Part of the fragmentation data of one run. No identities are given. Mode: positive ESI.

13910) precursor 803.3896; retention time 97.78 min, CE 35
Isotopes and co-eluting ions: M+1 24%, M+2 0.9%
|MZ|Relative (%)|
|-----|-----|
|271.0727|100|
|272.0743|10|
|653.2956|4|
|671.3054|53|
|672.4088|20|

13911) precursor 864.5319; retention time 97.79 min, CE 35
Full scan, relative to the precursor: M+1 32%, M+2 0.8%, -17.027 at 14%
|MZ|Relative (%)|
|-----|-----|
|329.2552|6|
|501.4756|10|
|519.2485|8|
|655.7313|6|
|683.2247|63|
|684.2285|22|
|743.5115|9|
|829.0975|17|
|829.9767|4|
|846.5438|9|
|847.1901|100|
|848.1010|53|

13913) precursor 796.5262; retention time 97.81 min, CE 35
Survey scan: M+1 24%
|MZ|Relative (%)|
|-----|-----|
|414.4655|41|
|478.4013|80|
|501.4996|38|
|519.5346|62|
|567.1442|26|
|586.2446|38|
|595.3806|30|
|612.7689|40|
|621.5721|26|
|657.1309|35|
|699.2936|25|
|709.5750|38|
|716.4699|38|
|720.0732|43|
|733.5085|58|
|736.7606|33|
|742.4523|38|
|750.5770|25|
|757.7532|33|
|760.5901|57|
|777.4478|63|
|778.6298|100|

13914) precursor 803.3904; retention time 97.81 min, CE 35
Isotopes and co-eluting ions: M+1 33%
|MZ|Relative (%)|
|-----|-----|
|271.0686|100|
|272.1840|11|
|671.3152|57|
|672.3155|17|

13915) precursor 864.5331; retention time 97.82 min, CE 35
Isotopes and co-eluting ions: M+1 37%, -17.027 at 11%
|MZ|Relative (%)|
|-----|-----|
|483.1921|7|
|501.5502|11|
|519.0038|13|
|591.0932|4|
|647.3235|6|
|665.4258|17|
|683.1492|83|
|684.2831|18|
|743.4484|11|
|828.6805|6|
|829.4673|14|
|830.5031|5|
|847.1000|100|
|847.7231|7|
|848.3248|36|

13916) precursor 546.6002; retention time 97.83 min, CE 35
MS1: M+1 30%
|MZ|Relative (%)|
|-----|-----|
|294.3081|56|
|295.3241|7|
|297.2917|100|
|317.2708|7|
|349.3465|6|
|412.3848|6|
|439.2432|5|
|448.8436|6|
|485.3112|5|
|496.9222|8|
|499.9643|6|
|501.5765|6|
|510.7231|5|
|514.1104|7|
|528.3229|47|
|529.2031|27|
|530.3775|4|

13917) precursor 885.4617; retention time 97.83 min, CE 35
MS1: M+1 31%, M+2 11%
|MZ|Relative (%)|
|-----|-----|
|429.3465|4|
|557.5565|7|
|721.5378|100|
|727.4258|6|
|751.5182|5|
|838.5795|6|
|849.6379|9|
|867.5219|6|

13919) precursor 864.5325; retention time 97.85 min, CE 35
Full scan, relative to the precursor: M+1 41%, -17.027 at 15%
|MZ|Relative (%)|
|-----|-----|
|501.5765|13|
|647.9623|7|
|665.0762|6|
|683.2023|44|
|684.1044|9|
|715.2437|4|
|811.6484|5|
|829.2061|10|
|846.5386|7|
|847.1985|100|
|848.3547|36|

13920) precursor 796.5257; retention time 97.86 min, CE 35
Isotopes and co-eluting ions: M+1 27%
|MZ|Relative (%)|
|-----|-----|
|439.3957|17|
|465.2751|17|
|467.4785|18|
|523.0781|18|
|572.2269|27|
|591.1855|21|
|605.8539|26|
|610.6167|20|
|666.6909|22|
|680.3154|17|
|683.6968|30|
|693.4735|17|
|705.7324|17|
|734.3123|48|
|735.0399|30|
|741.8444|31|
|750.7149|32|
|754.0287|22|
|760.4655|57|
|761.5545|21|
|777.5461|100|
|778.4643|68|

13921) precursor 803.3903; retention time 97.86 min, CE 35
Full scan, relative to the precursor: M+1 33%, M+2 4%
|MZ|Relative (%)|
|-----|-----|
|271.0872|100|
|272.1714|13|
|671.3141|58|
|672.3001|19|

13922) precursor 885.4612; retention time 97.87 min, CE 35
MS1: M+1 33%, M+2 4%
|MZ|Relative (%)|
|-----|-----|
|500.9254|4|
|557.6622|4|
|721.5306|100|
|729.2567|5|
|796.4949|4|
|825.5334|4|
|866.4482|4|
|867.7273|5|

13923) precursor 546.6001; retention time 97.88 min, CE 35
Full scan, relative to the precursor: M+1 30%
|MZ|Relative (%)|
|-----|-----|
|294.3485|5|
|296.3695|100|

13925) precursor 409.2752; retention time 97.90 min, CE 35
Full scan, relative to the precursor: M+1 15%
|MZ|Relative (%)|
|-----|-----|
|157.1296|14|
|159.0061|9|
|199.1645|13|
|201.1267|18|
|203.2292|15|
|207.1899|10|
|209.1480|19|
|221.1131|91|
|229.1324|12|
|280.2664|31|
|281.3413|12|
|287.3153|34|
|299.0978|12|
|300.3166|38|
|329.3534|14|
|335.3476|18|
|353.2341|25|
|373.2433|18|
|377.2295|22|
|378.1416|10|
|390.4570|26|
|391.4144|100|

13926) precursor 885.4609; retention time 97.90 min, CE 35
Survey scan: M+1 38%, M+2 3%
|MZ|Relative (%)|
|-----|-----|
|658.7055|4|
|673.5164|5|
|721.4357|100|
|743.7699|4|
|793.1207|4|
|835.1710|4|
|856.8731|4|
|863.0536|4|
|866.9819|11|
|867.6769|10|

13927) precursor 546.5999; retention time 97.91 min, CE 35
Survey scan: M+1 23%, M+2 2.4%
|MZ|Relative (%)|
|-----|-----|
|243.2834|5|
|294.3623|45|
|301.2964|8|
|317.2685|9|
|357.1447|7|
|388.1330|8|
|416.3726|5|
|421.2711|7|
|448.3259|11|
|465.1353|6|
|475.3050|5|
|485.4839|17|
|486.1250|8|
|487.5110|5|
|491.5451|5|
|500.1735|5|
|511.2667|12|
|514.6035|7|
|519.0224|6|
|528.2946|100|
|529.3275|28|
|530.9011|7|

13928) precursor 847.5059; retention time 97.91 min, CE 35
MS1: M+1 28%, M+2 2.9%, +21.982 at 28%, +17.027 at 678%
|MZ|Relative (%)|
|-----|-----|
|397.4796|27|
|501.5925|25|
|506.8256|30|
|625.4119|45|
|633.4483|42|
|643.6915|30|
|665.1721|40|
|673.9666|42|
|683.4422|28|
|698.5045|28|
|711.9133|32|
|757.6288|47|
|762.5014|42|
|779.0468|72|
|799.6442|37|
|801.9222|28|
|803.4078|28|
|810.6815|40|
|811.7600|100|
|812.6032|45|
|829.3697|35|
|830.6670|94|

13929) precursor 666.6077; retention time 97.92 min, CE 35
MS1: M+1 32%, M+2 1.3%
|MZ|Relative (%)|
|-----|-----|
|224.8973|8|
|287.0873|10|
|314.8412|5|
|407.1581|8|
|420.3273|6|
|421.4082|7|
|429.2298|6|
|449.2128|6|
|450.3364|6|
|483.4935|6|
|495.5438|7|
|520.5333|7|
|525.4136|6|
|531.4352|5|
|533.2634|5|
|570.8015|9|
|577.1596|5|
|596.4026|6|
|623.2838|16|
|632.3420|7|
|649.3350|100|
|650.2838|21|

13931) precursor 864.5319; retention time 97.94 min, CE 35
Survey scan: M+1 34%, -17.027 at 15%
|MZ|Relative (%)|
|-----|-----|
|455.4930|7|
|472.3792|4|
|501.1160|8|
|518.9116|4|
|561.7380|5|
|647.5471|5|
|665.1873|22|
|682.3648|10|
|683.3259|100|
|730.3038|5|
|734.5088|6|
|743.1794|4|
|747.7442|5|
|754.8456|4|
|803.8195|7|
|819.3187|4|
|828.7017|31|
|845.9831|15|
|846.6246|17|
|847.3262|96|

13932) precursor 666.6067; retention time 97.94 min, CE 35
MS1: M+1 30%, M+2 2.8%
|MZ|Relative (%)|
|-----|-----|
|296.3065|17|
|331.2173|10|
|338.4159|13|
|351.3347|10|
|376.6800|9|
|397.3348|10|
|410.2846|29|
|443.7047|14|
|484.7218|13|
|491.2861|10|
|501.4387|11|
|505.4539|16|
|540.5179|11|
|599.4902|40|
|606.4122|39|
|620.3110|17|
|622.7239|25|
|630.3994|35|
|631.8535|12|
|648.4962|100|
|651.4706|19|
|657.1281|10|

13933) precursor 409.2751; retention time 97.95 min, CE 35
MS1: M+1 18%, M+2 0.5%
|MZ|Relative (%)|
|-----|-----|
|147.0305|8|
|157.0270|11|
|181.0709|9|
|201.1505|25|
|203.1253|10|
|207.1155|11|
|209.2233|16|
|211.1213|9|
|221.0739|78|
|229.2327|13|
|237.1707|9|
|280.2799|20|
|287.2871|22|
|299.1870|13|
|300.3069|32|
|317.3588|10|
|329.3183|16|
|335.3440|13|
|353.3031|14|
|373.4034|17|
|377.2954|22|
|391.4378|100|

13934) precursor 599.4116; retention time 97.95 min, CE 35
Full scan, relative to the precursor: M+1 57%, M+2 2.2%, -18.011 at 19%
|MZ|Relative (%)|
|-----|-----|
|197.1330|11|
|221.2725|8|
|222.1310|8|
|233.1611|11|
|335.1530|8|
|343.3565|12|
|357.2974|8|
|391.0614|8|
|411.2689|8|
|415.2418|14|
|427.3414|7|
|433.4094|7|
|507.5392|12|
|508.4234|17|
|515.4770|56|
|516.5621|71|
|539.8863|11|
|543.7130|7|
|557.4260|7|
|564.7941|19|
|581.4504|22|
|582.4695|100|

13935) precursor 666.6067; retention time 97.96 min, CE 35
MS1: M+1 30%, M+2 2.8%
|MZ|Relative (%)|
|-----|-----|
|235.1476|8|
|279.2408|10|
|287.1050|9|
|301.0761|12|
|311.3846|14|
|352.4097|6|
|363.1155|6|
|381.3525|6|
|483.4171|6|
|498.2643|6|
|527.6143|7|
|557.5363|12|
|570.4273|11|
|587.7445|13|
|618.0507|7|
|623.8486|13|
|633.8970|8|
|635.8445|14|
|640.2078|7|
|649.5240|100|
|650.3467|26|
|658.4112|6|

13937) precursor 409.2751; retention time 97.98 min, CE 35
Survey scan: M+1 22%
|MZ|Relative (%)|
|-----|-----|
|145.1332|9|
|173.1341|9|
|199.1962|11|
|201.1725|22|
|203.2107|10|
|207.1635|11|
|209.0928|18|
|211.0740|15|
|221.1622|86|
|229.2388|21|
|231.2305|9|
|280.2591|18|
|287.2927|22|
|299.3336|12|
|300.2399|35|
|329.2797|17|
|335.3579|15|
|353.3638|15|
|373.2882|15|
|377.3469|14|
|390.6548|13|
|391.3833|100|

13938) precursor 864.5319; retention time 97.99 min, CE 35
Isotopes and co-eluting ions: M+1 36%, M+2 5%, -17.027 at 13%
|MZ|Relative (%)|
|-----|-----|
|501.5858|8|
|611.6900|5|
|637.2479|5|
|683.1078|62|
|743.3984|8|
|829.2734|7|
|845.6915|7|
|847.1232|100|

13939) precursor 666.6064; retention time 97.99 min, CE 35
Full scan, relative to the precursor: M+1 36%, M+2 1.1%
|MZ|Relative (%)|
|-----|-----|
|271.2329|10|
|315.6735|9|
|387.0989|10|
|440.4436|10|
|465.3263|11|
|505.4833|9|
|517.3156|10|
|518.0692|13|
|524.3091|16|
|535.3832|11|
|563.4842|10|
|570.5778|12|
|581.3331|10|
|582.3634|23|
|592.7916|9|
|602.4244|16|
|610.5388|11|
|622.5019|14|
|631.0325|27|
|635.4710|9|
|647.6974|9|
|648.5890|100|

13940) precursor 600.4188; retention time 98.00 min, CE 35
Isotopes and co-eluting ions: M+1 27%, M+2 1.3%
|MZ|Relative (%)|
|-----|-----|
|221.2384|10|
|233.0760|12|
|255.1951|9|
|273.2180|13|
|286.3114|8|
|287.2743|8|
|333.2239|7|
|347.3384|7|
|361.3918|8|
|378.3167|11|
|379.2880|12|
|415.2786|23|
|434.5340|8|
|447.3616|9|
|465.4032|8|
|508.4826|14|
|515.4753|29|
|516.5528|43|
|539.6126|24|
|557.4334|21|
|581.4888|27|
|582.5077|100|

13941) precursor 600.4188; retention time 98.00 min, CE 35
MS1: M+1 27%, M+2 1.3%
|MZ|Relative (%)|
|-----|-----|
|249.1599|7|
|253.0607|9|
|274.2325|8|
|275.2817|10|
|291.3522|7|
|361.3336|7|
|378.9335|8|
|397.2875|7|
|411.2773|8|
|415.2537|12|
|425.1761|10|
|433.4965|10|
|448.2471|11|
|491.5924|12|
|516.4715|27|
|517.4390|9|
|558.4562|19|
|573.4967|9|
|581.7363|7|
|582.5142|11|
|583.4304|100|
|584.4029|9|

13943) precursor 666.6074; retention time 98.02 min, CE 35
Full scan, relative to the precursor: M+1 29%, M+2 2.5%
|MZ|Relative (%)|
|-----|-----|
|356.7437|11|
|382.8692|10|
|400.4738|11|
|418.4139|10|
|443.8997|16|
|449.5375|10|
|461.6739|9|
|465.6530|9|
|500.2470|8|
|523.3714|9|
|563.5035|16|
|581.5206|16|
|586.4933|19|
|599.6309|25|
|604.0225|11|
|609.5476|12|
|613.6064|19|
|620.2553|9|
|631.2413|11|
|648.5217|100|
|649.4167|24|
|657.7194|11|

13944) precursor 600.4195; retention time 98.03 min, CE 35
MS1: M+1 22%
|MZ|Relative (%)|
|-----|-----|
|207.2132|8|
|221.1583|18|
|225.0618|10|
|233.2318|9|
|361.3751|9|
|363.3276|8|
|379.3960|9|
|415.2400|18|
|507.5728|15|
|508.5774|13|
|515.4667|37|
|516.5059|26|
|525.6231|8|
|539.4017|21|
|554.2187|10|
|557.4048|30|
|563.5695|14|
|564.6854|8|
|567.6412|9|
|581.4850|33|
|582.5190|100|
|583.5029|10|

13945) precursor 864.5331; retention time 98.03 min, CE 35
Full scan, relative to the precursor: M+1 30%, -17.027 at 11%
|MZ|Relative (%)|
|-----|-----|
|355.2208|6|
|419.3382|5|
|458.2765|4|
|460.8306|5|
|465.4188|7|
|551.7175|5|
|637.4378|7|
|645.6135|8|
|647.5606|8|
|665.3751|18|
|677.4675|7|
|683.2419|41|
|689.5611|7|
|698.0356|6|
|743.3904|5|
|750.5276|6|
|788.1387|5|
|802.4495|8|
|820.3941|8|
|845.8237|17|
|846.5402|18|
|847.2809|100|

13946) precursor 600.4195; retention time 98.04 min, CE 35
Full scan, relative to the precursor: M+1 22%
|MZ|Relative (%)|
|-----|-----|
|197.1219|8|
|209.1140|7|
|221.2372|7|
|225.2248|5|
|255.2496|8|
|286.3265|11|
|295.0944|5|
|300.3508|7|
|326.9800|5|
|362.3943|8|
|375.3539|6|
|412.2759|5|
|441.4216|5|
|508.5208|5|
|516.5952|11|
|517.5394|9|
|540.5897|9|
|555.4213|6|
|558.3795|11|
|564.6879|10|
|582.6574|22|
|583.5534|100|

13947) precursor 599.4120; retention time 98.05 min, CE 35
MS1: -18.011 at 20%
|MZ|Relative (%)|
|-----|-----|
|221.1373|21|
|233.1347|12|
|235.1130|6|
|277.2907|6|
|279.1862|6|
|299.1779|8|
|321.3231|5|
|333.1472|6|
|359.2013|5|
|361.4423|10|
|364.2214|6|
|365.2863|5|
|373.3699|6|
|379.2921|6|
|391.3290|9|
|393.1785|8|
|413.3772|6|
|419.3889|6|
|507.4243|26|
|515.4549|64|
|563.6033|13|
|581.4973|100|

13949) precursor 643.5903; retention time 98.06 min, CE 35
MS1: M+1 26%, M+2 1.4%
|MZ|Relative (%)|
|-----|-----|
|286.7816|6|
|356.2266|17|
|363.2831|7|
|372.6730|8|
|389.2309|8|
|394.1586|7|
|420.5036|6|
|434.9583|7|
|461.1414|7|
|473.3968|5|
|512.5395|8|
|537.3797|8|
|579.6177|6|
|597.3321|41|
|600.5679|6|
|602.1650|8|
|607.4904|5|
|614.4593|9|
|615.4963|10|
|619.3394|5|
|625.4469|100|
|626.3561|6|

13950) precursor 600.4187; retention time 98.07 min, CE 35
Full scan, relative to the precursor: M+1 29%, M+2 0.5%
|MZ|Relative (%)|
|-----|-----|
|197.1755|7|
|222.2834|9|
|269.3182|8|
|348.2974|11|
|360.3121|9|
|378.4407|8|
|380.4250|15|
|401.3903|7|
|411.4604|9|
|415.3534|11|
|452.4337|10|
|461.0523|6|
|509.4216|8|
|516.5518|18|
|517.5494|8|
|540.3833|14|
|558.4118|20|
|564.6620|7|
|565.3941|9|
|569.5832|6|
|582.4969|21|
|583.5933|100|

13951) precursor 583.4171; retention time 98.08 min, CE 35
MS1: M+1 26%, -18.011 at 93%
|MZ|Relative (%)|
|-----|-----|
|237.2453|4|
|305.1063|4|
|361.2972|11|
|377.1728|5|
|379.4016|4|
|383.2815|7|
|415.4457|5|
|428.2639|5|
|433.4019|4|
|443.2247|6|
|447.3745|4|
|465.4327|4|
|495.2998|5|
|509.4438|9|
|539.4658|8|
|547.6060|19|
|549.3328|4|
|564.5995|33|
|565.5048|100|
|566.3294|6|

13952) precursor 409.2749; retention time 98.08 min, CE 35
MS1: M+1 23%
|MZ|Relative (%)|
|-----|-----|
|169.0774|14|
|173.1458|12|
|201.0079|29|
|202.0454|14|
|203.1722|13|
|207.1056|16|
|209.2380|18|
|211.1727|14|
|221.1445|59|
|222.0821|23|
|229.2571|20|
|231.0714|20|
|263.1768|12|
|281.3073|14|
|300.2932|30|
|301.3447|30|
|329.3627|13|
|335.1465|14|
|353.2643|29|
|354.3685|13|
|391.3189|100|
|392.4220|79|

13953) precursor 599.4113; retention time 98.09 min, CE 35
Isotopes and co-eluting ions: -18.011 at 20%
|MZ|Relative (%)|
|-----|-----|
|221.1741|18|
|233.0930|5|
|281.3454|7|
|299.2665|4|
|319.3645|6|
|335.3450|5|
|339.1850|5|
|347.2195|4|
|373.2655|5|
|377.3102|8|
|391.4084|5|
|422.9258|5|
|441.4717|6|
|507.2822|36|
|515.5712|40|
|525.3609|9|
|543.4505|4|
|562.9545|7|
|563.6682|10|
|581.4789|100|

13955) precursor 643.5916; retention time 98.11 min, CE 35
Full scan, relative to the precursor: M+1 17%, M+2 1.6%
|MZ|Relative (%)|
|-----|-----|
|243.2256|8|
|247.8972|7|
|278.8471|6|
|311.3098|8|
|327.1056|8|
|353.2668|11|
|356.2691|9|
|436.3629|9|
|444.9527|10|
|467.4710|6|
|513.4885|13|
|551.2109|14|
|565.6729|8|
|569.4468|8|
|594.4490|6|
|595.4485|6|
|597.1734|14|
|598.1638|8|
|608.0946|8|
|625.5441|100|
|626.6299|11|
|633.7697|8|

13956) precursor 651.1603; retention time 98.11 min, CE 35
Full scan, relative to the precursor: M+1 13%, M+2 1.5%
|MZ|Relative (%)|
|-----|-----|
|271.1383|100|
|433.1301|6|
|519.1315|66|
|565.0920|5|

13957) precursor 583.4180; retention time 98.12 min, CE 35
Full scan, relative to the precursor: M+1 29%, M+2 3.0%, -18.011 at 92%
|MZ|Relative (%)|
|-----|-----|
|221.1738|6|
|247.2438|6|
|301.2927|7|
|343.3330|7|
|361.3597|34|
|377.3314|10|
|383.2722|7|
|399.3361|9|
|401.3503|10|
|411.3714|6|
|417.5015|8|
|429.1271|5|
|443.4375|6|
|455.5280|6|
|481.3202|7|
|491.4282|18|
|524.4100|7|
|527.7593|6|
|547.4577|20|
|564.7308|52|
|565.6028|100|
|567.5466|15|

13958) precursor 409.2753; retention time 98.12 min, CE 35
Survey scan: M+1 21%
|MZ|Relative (%)|
|-----|-----|
|169.0910|15|
|201.1520|36|
|202.0638|12|
|207.1989|12|
|209.1543|11|
|211.1910|16|
|213.2162|11|
|221.1412|45|
|222.0908|26|
|229.1805|20|
|231.2444|13|
|287.2889|24|
|288.3071|11|
|329.2777|13|
|330.3568|16|
|335.1924|18|
|336.1955|11|
|353.2592|20|
|373.3123|16|
|374.3071|12|
|391.3568|100|
|392.3461|79|

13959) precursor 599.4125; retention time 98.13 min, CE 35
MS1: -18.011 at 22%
|MZ|Relative (%)|
|-----|-----|
|207.1134|4|
|209.1508|4|
|221.1375|17|
|233.1787|9|
|237.2614|5|
|275.1295|5|
|325.1362|6|
|359.2974|5|
|365.2770|6|
|373.3033|5|
|379.4673|5|
|391.3058|5|
|399.6656|4|
|419.3113|8|
|489.3647|8|
|501.3960|5|
|507.5181|22|
|515.4539|27|
|545.4537|7|
|571.4066|6|
|581.4155|100|
|582.0745|5|

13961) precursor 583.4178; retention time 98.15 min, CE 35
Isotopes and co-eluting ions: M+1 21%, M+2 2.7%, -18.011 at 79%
|MZ|Relative (%)|
|-----|-----|
|209.2186|5|
|221.2410|5|
|261.1856|5|
|281.0693|5|
|313.3418|11|
|349.3412|5|
|357.3525|6|
|361.4395|33|
|362.3842|5|
|401.2751|11|
|407.2664|5|
|415.3540|8|
|417.4008|8|
|429.4758|10|
|443.3284|8|
|491.5441|14|
|509.4692|7|
|541.8991|5|
|547.3680|21|
|548.4377|6|
|564.6689|35|
|565.5272|100|

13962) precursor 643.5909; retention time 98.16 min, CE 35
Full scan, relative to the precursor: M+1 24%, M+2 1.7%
|MZ|Relative (%)|
|-----|-----|
|278.0166|5|
|303.2043|6|
|308.3094|7|
|336.4174|19|
|393.4108|8|
|432.6528|6|
|445.4732|5|
|487.7301|6|
|499.5022|10|
|503.7842|12|
|513.0461|6|
|529.5306|11|
|531.3239|8|
|559.0262|12|
|569.3506|9|
|581.4448|6|
|585.9534|9|
|590.4973|10|
|599.4210|7|
|607.3865|14|
|625.4451|100|
|626.1783|6|

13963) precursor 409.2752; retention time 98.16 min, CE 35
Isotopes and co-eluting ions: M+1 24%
|MZ|Relative (%)|
|-----|-----|
|181.1308|10|
|183.0796|12|
|187.1819|10|
|201.1345|27|
|207.1089|11|
|209.1758|14|
|211.1698|18|
|221.0939|42|
|222.1806|22|
|229.0728|23|
|231.1270|14|
|287.2716|26|
|288.2643|20|
|300.3167|28|
|301.2981|21|
|329.3738|12|
|330.3333|12|
|335.3566|12|
|336.3224|15|
|353.2803|14|
|391.3291|100|
|392.3114|73|

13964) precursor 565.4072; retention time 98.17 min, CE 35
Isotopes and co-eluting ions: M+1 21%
|MZ|Relative (%)|
|-----|-----|
|237.1716|6|
|271.0511|100|
|281.2454|9|
|298.3419|10|
|301.3570|12|
|312.3171|8|
|314.3397|6|
|329.0640|7|
|343.2914|14|
|344.3287|8|
|345.3452|7|
|359.2177|6|
|399.2656|11|
|403.3098|6|
|411.2288|7|
|425.4635|7|
|433.0983|47|
|465.3364|8|
|522.5433|8|
|529.6080|6|
|546.8509|27|
|547.4904|62|

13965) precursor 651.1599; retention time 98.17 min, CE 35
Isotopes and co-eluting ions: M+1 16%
|MZ|Relative (%)|
|-----|-----|
|271.0810|100|
|433.0439|5|
|475.1608|5|
|519.2339|74|
|565.1492|6|
|632.4670|4|

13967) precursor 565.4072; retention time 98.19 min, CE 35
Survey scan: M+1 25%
|MZ|Relative (%)|
|-----|-----|
|221.0316|5|
|237.2490|6|
|265.1940|5|
|269.1948|6|
|271.1703|100|
|275.2438|6|
|287.0817|5|
|296.2619|5|
|329.3719|6|
|343.3218|16|
|344.3831|9|
|359.2949|7|
|361.2719|6|
|399.4081|12|
|403.3574|7|
|411.2279|10|
|425.2807|11|
|433.1248|35|
|445.3913|6|
|529.5406|6|
|546.5244|10|
|547.5231|76|

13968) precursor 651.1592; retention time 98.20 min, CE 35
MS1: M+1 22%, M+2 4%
|MZ|Relative (%)|
|-----|-----|
|271.1562|100|
|433.1284|7|
|519.2264|72|
|632.4716|4|

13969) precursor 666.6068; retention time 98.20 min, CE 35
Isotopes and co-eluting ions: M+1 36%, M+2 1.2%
|MZ|Relative (%)|
|-----|-----|
|331.1674|12|
|341.2214|10|
|347.3215|14|
|349.1889|11|
|375.3527|21|
|381.3096|13|
|397.4311|37|
|406.9944|31|
|415.1835|11|
|495.5224|17|
|501.7370|15|
|511.8713|11|
|532.8954|15|
|535.1429|24|
|537.6535|27|
|566.4562|11|
|592.2586|12|
|614.7471|13|
|618.4720|11|
|624.0668|17|
|649.5129|100|
|650.6064|63|

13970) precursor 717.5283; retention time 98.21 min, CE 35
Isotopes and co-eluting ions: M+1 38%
|MZ|Relative (%)|
|-----|-----|
|267.0409|6|
|430.1233|5|
|439.3923|17|
|446.0347|7|
|491.4742|11|
|519.4323|86|
|520.4425|10|
|544.9905|6|
|563.4289|6|
|575.4902|12|
|576.7468|7|
|583.4411|100|
|591.6251|5|
|667.2267|4|
|670.7272|5|
|681.5574|5|
|699.1013|17|
|699.7221|22|

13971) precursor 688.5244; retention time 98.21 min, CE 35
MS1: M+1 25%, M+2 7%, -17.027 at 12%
|MZ|Relative (%)|
|-----|-----|
|265.1390|4|
|301.1216|6|
|353.2722|4|
|503.3134|9|
|671.2947|100|

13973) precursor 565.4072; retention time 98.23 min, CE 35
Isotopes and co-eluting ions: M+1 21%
|MZ|Relative (%)|
|-----|-----|
|221.0643|6|
|235.2339|6|
|251.1423|5|
|271.0291|100|
|277.2236|5|
|281.2851|8|
|343.3806|15|
|344.4113|14|
|359.2871|11|
|399.2228|7|
|405.4808|5|
|411.4489|5|
|424.5104|5|
|425.4277|13|
|433.1623|48|
|443.5071|8|
|507.3906|8|
|509.2822|14|
|523.5820|6|
|529.5359|8|
|546.7445|20|
|547.4291|80|

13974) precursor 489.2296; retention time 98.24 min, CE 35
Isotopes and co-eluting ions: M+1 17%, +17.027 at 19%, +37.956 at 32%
|MZ|Relative (%)|
|-----|-----|
|143.1352|13|
|185.0015|11|
|191.2083|11|
|207.1829|26|
|225.0967|15|
|229.0673|46|
|231.0543|9|
|239.0535|13|
|247.2144|18|
|263.2608|17|
|265.2248|23|
|293.0328|61|
|323.1778|16|
|359.1576|14|
|369.2269|47|
|379.0966|16|
|383.2273|82|
|419.1279|10|
|446.1106|10|
|448.3505|10|
|471.4984|100|
|472.4308|16|

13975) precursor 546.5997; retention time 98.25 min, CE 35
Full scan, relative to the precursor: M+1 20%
|MZ|Relative (%)|
|-----|-----|
|179.1628|19|
|193.0882|13|
|200.9713|9|
|294.3284|100|
|298.6863|17|
|341.1852|23|
|365.7040|12|
|367.2903|10|
|374.3184|14|
|412.7760|11|
|426.2932|13|
|460.2318|15|
|462.4041|10|
|463.6873|25|
|475.5042|8|
|487.5437|9|
|505.6791|17|
|515.4431|13|
|516.9674|12|
|528.4518|34|
|529.6193|38|
|544.6077|10|

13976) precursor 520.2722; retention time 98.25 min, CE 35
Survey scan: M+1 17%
|MZ|Relative (%)|
|-----|-----|
|268.3383|24|
|269.2728|11|
|369.1359|11|
|383.1682|7|
|489.2244|100|
|502.0590|16|
|502.6705|12|

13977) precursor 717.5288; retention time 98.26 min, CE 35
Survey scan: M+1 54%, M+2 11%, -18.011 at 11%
|MZ|Relative (%)|
|-----|-----|
|221.0483|5|
|428.7940|6|
|430.0565|8|
|439.3034|21|
|491.4464|6|
|509.5045|6|
|519.5076|100|
|520.4062|6|
|583.5248|87|
|681.5117|4|
|698.7104|10|
|699.5917|24|

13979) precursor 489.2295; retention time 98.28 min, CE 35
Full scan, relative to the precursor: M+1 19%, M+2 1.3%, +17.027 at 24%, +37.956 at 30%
|MZ|Relative (%)|
|-----|-----|
|143.0730|9|
|162.9924|7|
|189.1649|5|
|191.1711|12|
|209.1674|20|
|229.1302|54|
|231.0368|13|
|245.2488|10|
|247.1508|22|
|264.7343|23|
|293.0432|92|
|341.1720|33|
|369.2707|38|
|383.1454|80|
|391.3493|9|
|397.1415|7|
|401.1620|6|
|440.9433|13|
|443.3001|17|
|445.2834|6|
|470.4449|41|
|471.4931|100|

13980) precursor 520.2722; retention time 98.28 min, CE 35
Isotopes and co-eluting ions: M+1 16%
|MZ|Relative (%)|
|-----|-----|
|293.3066|9|
|369.4016|13|
|489.2856|100|
|501.7924|10|

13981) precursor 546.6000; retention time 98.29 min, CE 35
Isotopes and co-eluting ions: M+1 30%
|MZ|Relative (%)|
|-----|-----|
|227.2475|20|
|268.0702|19|
|272.1656|31|
|300.9894|26|
|341.3004|16|
|349.2963|15|
|350.7283|18|
|365.7605|33|
|369.4197|21|
|382.3091|15|
|392.7791|35|
|403.0885|19|
|406.4607|23|
|423.0479|14|
|433.7545|21|
|448.2938|22|
|486.4765|14|
|497.5199|24|
|511.0164|20|
|528.4396|98|
|529.5031|100|
|530.8216|18|

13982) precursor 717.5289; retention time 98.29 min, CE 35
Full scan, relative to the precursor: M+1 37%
|MZ|Relative (%)|
|-----|-----|
|371.1346|5|
|433.3923|5|
|439.3512|21|
|491.4359|6|
|509.5362|4|
|519.3895|81|
|520.5358|9|
|575.6636|8|
|583.5023|100|
|587.1762|6|
|667.6494|5|
|698.4903|5|
|699.4729|47|

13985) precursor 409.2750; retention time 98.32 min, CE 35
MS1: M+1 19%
|MZ|Relative (%)|
|-----|-----|
|147.0163|8|
|169.1510|9|
|173.0810|13|
|183.1589|12|
|201.1662|11|
|207.1363|15|
|209.1625|16|
|211.1457|19|
|215.2463|8|
|221.1309|60|
|229.1651|15|
|231.1408|10|
|281.2216|9|
|287.1866|22|
|299.2384|10|
|300.2511|29|
|313.1982|9|
|317.3622|10|
|335.2825|16|
|353.2050|12|
|373.2962|10|
|391.2211|100|

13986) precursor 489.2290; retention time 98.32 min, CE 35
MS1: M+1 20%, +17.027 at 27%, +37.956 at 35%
|MZ|Relative (%)|
|-----|-----|
|145.1286|6|
|155.0321|5|
|173.1566|6|
|185.0416|11|
|191.1717|5|
|203.1117|9|
|207.1216|20|
|209.0434|10|
|215.2260|5|
|229.0070|27|
|245.2593|5|
|247.0424|20|
|265.2107|15|
|293.1313|34|
|317.7783|7|
|359.4084|9|
|369.1688|34|
|383.2508|100|
|445.3597|4|
|461.4546|9|
|470.4109|7|
|471.3441|15|

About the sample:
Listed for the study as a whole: Petroselinum crispum, blank sample
Mass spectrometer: LTQ-FT (Thermo Fisher Scientific)
Sample: treatment: cultivation shelf grown; tissue: shoot; organism: Petroselinum crispum; cultivar: Paramount
Project: LC-MS analysis of parsley
